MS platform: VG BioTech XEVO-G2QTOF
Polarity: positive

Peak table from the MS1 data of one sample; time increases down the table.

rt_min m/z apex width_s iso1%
12.52 367.188 3.1e2 8 -
12.52 363.147 1.3e2 8 -
12.52 125.085 1.2e2 3 -
12.52 142.100 1.2e2 6 -
12.52 321.134 1.2e2 8 -
12.53 143.125 2.2e2 11 -
12.53 199.181 1.2e2 8 -
12.54 353.203 2.8e2 4 -
12.54 365.156 1.7e2 4 -
12.54 413.169 2.2e2 6 -
12.54 277.987 1.3e2 4 -
12.57 391.286 1.7e2 6 -
12.57 191.955 1.3e2 9 -
12.58 240.164 2.7e2 4 -
12.58 351.199 2.4e2 5 -
12.58 198.150 1.4e2 6 -
12.59 236.143 3.2e2 11 -
12.59 525.226 1.3e2 5 -
12.59 154.145 1.3e2 6 -
12.59 397.162 1.3e2 8 -
12.60 202.179 3.6e2 10 -
12.60 200.164 2.5e2 17 -
12.60 399.189 1.7e2 5 -
12.60 103.954 1.4e2 6 -
12.60 131.162 1.3e2 3 -
12.61 413.183 2.2e2 4 -
12.61 347.190 1.3e2 3 -
12.62 171.145 3.6e2 9 -
12.62 189.958 2.1e2 12 -
12.62 363.155 1.7e2 11 -
12.63 379.151 1.4e2 7 -
12.64 353.209 2.2e2 2 -
12.64 129.066 1.2e2 7 -
12.64 367.188 2.8e2 7 -
12.64 103.131 1.4e2 3 -
12.64 182.192 1.3e2 14 -
12.65 347.183 2.1e2 4 -
12.65 170.093 1.8e2 6 -
12.65 381.163 1.7e2 12 -
12.65 525.213 1.6e2 2 -
12.65 369.207 1.3e2 4 -
12.65 275.988 1.2e2 6 -
12.66 170.098 2.4e2 5 -
12.66 231.097 1.5e2 8 -
12.66 102.092 1.3e2 15 -
12.67 212.125 1.8e2 7 -
12.67 363.142 1.4e2 6 -
12.67 112.018 1.4e2 8 -
12.67 383.180 1.2e2 8 -
12.71 129.110 1.8e2 7 -
12.71 111.091 1.6e2 9 -
12.71 337.217 1.5e2 7 -
12.72 171.153 3.0e2 13 -
12.72 70.065 2.5e2 8 -
12.72 334.051 1.2e2 11 -
12.72 122.924 1.2e2 9 -
12.72 132.138 1.2e2 4 -
12.73 351.198 3.6e2 6 -
12.73 337.212 1.6e2 7 -
12.73 465.339 1.3e2 6 -
12.73 282.222 1.2e2 6 -
12.74 143.124 3.0e2 10 -
12.74 114.091 1.5e2 7 -
12.74 321.143 1.4e2 7 -
12.74 207.160 1.4e2 7 -
12.75 422.305 1.6e2 7 -
12.76 236.140 1.6e2 2 -
12.76 122.096 1.6e2 4 -
12.78 275.993 3.5e2 7 -
12.78 409.185 3.1e2 4 -
12.78 145.985 1.7e2 4 -
12.80 92.003 3.6e2 5 -
12.80 113.099 2.9e2 4 -
12.80 89.007 2.3e2 5 -
12.81 176.951 3.2e2 7 -
12.86 179.989 1.3e2 4 -
12.86 171.151 1.2e2 3 -
12.87 125.963 2.3e2 4 -
12.87 115.966 2.3e2 7 -
12.87 172.992 1.2e2 3 -
12.87 158.002 3.0e2 5 -
12.87 137.987 1.4e2 6 -
12.87 170.962 1.3e2 3 -
12.87 138.962 1.2e2 4 -
12.88 130.966 3.6e2 3 -
12.88 186.956 2.5e2 7 -
12.88 151.979 2.2e2 3 -
12.88 166.954 1.4e2 3 -
12.88 168.998 1.2e2 5 -
12.89 242.981 3.6e2 8 -
12.89 140.949 2.2e2 13 -
12.89 102.012 1.8e2 3 -
12.89 196.991 1.8e2 2 -
12.89 111.985 1.7e2 1 -
12.89 127.969 1.7e2 3 -
12.90 130.007 2.4e2 4 -
12.90 286.912 1.4e2 2 -
12.90 258.910 3.4e2 2 -
12.90 186.961 2.5e2 2 -
12.90 144.981 3.1e2 2 -
12.90 161.979 2.0e2 2 -
12.90 313.900 1.1e2 4 -
12.91 249.913 1.9e2 3 -
12.91 202.952 1.9e2 3 -
12.91 250.913 1.4e2 3 -
12.92 199.974 3.0e2 1 -
12.92 313.808 2.0e2 2 -
12.92 188.958 1.6e2 2 -
12.92 413.738 1.2e2 2 -
12.92 213.888 1.2e2 2 -
12.92 214.894 2.0e2 1 -
12.92 200.973 1.3e2 5 -
12.92 171.150 1.3e2 2 -
12.92 354.857 1.1e2 3 -
12.92 249.916 3.5e2 2 -
12.92 353.826 2.4e2 2 -
12.92 190.957 2.0e2 4 -
12.92 149.930 1.9e2 3 -
12.92 239.895 1.8e2 2 -
12.92 201.978 1.7e2 1 -
12.92 356.843 1.6e2 3 -
12.92 143.040 1.1e2 9 -
12.93 258.886 3.2e2 3 -
12.93 146.980 2.4e2 5 -
12.93 156.987 1.7e2 3 -
12.93 159.983 1.4e2 1 -
12.93 238.943 1.3e2 4 -
12.93 355.838 1.2e2 4 -
12.93 341.813 3.2e2 1 -
12.94 243.882 3.3e2 2 -
12.94 242.884 2.9e2 6 -
12.94 239.890 2.8e2 6 -
12.94 113.018 2.2e2 4 -
12.94 156.965 1.5e2 2 -
12.94 153.010 1.2e2 11 -
12.95 141.983 2.4e2 5 -
12.95 112.520 1.9e2 2 -
12.95 125.963 2.0e2 13 -
12.95 140.996 1.9e2 6 -
12.95 147.931 1.8e2 5 -
12.95 166.985 1.8e2 3 -
12.95 183.986 1.7e2 2 -
12.96 109.022 2.8e2 9 -
13.00 156.963 2.7e2 5 -
13.00 172.956 2.0e2 6 -
13.00 130.009 1.9e2 5 -
13.00 200.995 1.7e2 8 -
13.00 242.985 1.5e2 12 -
13.00 188.956 1.4e2 9 -
13.00 283.916 1.4e2 8 -
13.00 178.994 1.4e2 6 -
13.00 200.970 1.2e2 23 -
13.02 111.984 2.5e2 12 -
13.02 178.987 2.4e2 5 -
13.02 115.965 2.2e2 15 -
13.02 181.976 1.5e2 8 -
13.02 152.994 1.5e2 9 -
13.05 102.033 1.4e2 9 -
13.06 180.991 3.0e2 12 -
13.06 147.970 2.9e2 8 -
13.06 158.002 2.3e2 11 -
13.06 193.930 1.9e2 8 -
13.06 137.985 1.7e2 18 -
13.06 242.427 1.7e2 4 -
13.06 258.883 1.6e2 6 -
13.06 124.957 1.1e2 7 -
13.07 157.952 1.1e2 5 -
13.08 287.886 2.1e2 6 -
13.08 114.969 1.7e2 9 -
13.08 131.967 1.6e2 9 -
13.08 276.901 1.4e2 13 -
13.08 230.949 1.4e2 6 -
13.09 159.958 2.7e2 14 -
13.09 90.007 1.8e2 7 -
13.09 138.981 1.2e2 10 -
13.12 114.965 1.2e2 10 -
13.13 145.929 1.6e2 5 -
13.14 180.987 2.2e2 11 -
13.14 183.986 2.2e2 8 -
13.14 128.970 2.0e2 9 -
13.14 275.894 1.4e2 12 -
13.15 140.994 1.9e2 11 -
13.15 303.877 1.2e2 7 -
13.17 208.943 1.3e2 5 -
13.17 147.966 1.3e2 9 -
13.18 186.984 2.2e2 4 -
13.18 140.950 1.9e2 9 -
13.18 145.954 1.9e2 7 -
13.18 187.955 1.3e2 5 -
13.19 183.989 1.7e2 5 -
13.19 139.987 1.6e2 9 -
13.19 111.969 1.2e2 9 -
13.20 201.954 1.6e2 12 -
13.21 202.958 1.8e2 12 -
13.21 125.986 1.4e2 13 -
13.26 163.941 1.2e2 7 -
13.27 90.507 1.6e2 5 -
13.27 287.890 1.4e2 12 -
13.27 137.963 1.4e2 6 -
13.27 161.968 1.3e2 9 -
